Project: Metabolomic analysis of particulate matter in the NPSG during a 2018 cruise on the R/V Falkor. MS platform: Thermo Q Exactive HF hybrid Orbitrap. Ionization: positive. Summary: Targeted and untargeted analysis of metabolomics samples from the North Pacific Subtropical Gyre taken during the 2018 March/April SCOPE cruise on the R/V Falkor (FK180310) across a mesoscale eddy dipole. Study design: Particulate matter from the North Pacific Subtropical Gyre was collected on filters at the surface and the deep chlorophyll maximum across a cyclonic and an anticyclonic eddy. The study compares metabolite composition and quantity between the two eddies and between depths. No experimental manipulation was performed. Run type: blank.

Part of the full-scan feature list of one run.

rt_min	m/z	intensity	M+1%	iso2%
21.48	440.825	3.6e5	-	-
21.50	123.041	6.3e6	4	13
21.50	120.972	3.7e6	-	-
21.50	250.988	2.7e6	-	-
21.50	122.006	2.5e6	13	-
21.50	62.061	1.8e6	-	-
21.50	144.982	1.3e6	-	-
21.50	188.942	1.1e6	-	-
21.50	141.051	9.8e5	12	17
21.50	97.992	9.2e5	-	-
21.50	100.025	8.8e5	-	-
21.50	227.937	7.6e5	-	-
21.50	124.041	7.6e5	-	-
21.50	118.086	7.0e5	-	-
21.50	139.018	5.6e5	-	-
21.50	136.950	4.6e5	-	-
21.50	212.095	3.1e5	-	-
21.55	73.077	4.8e5	4	-
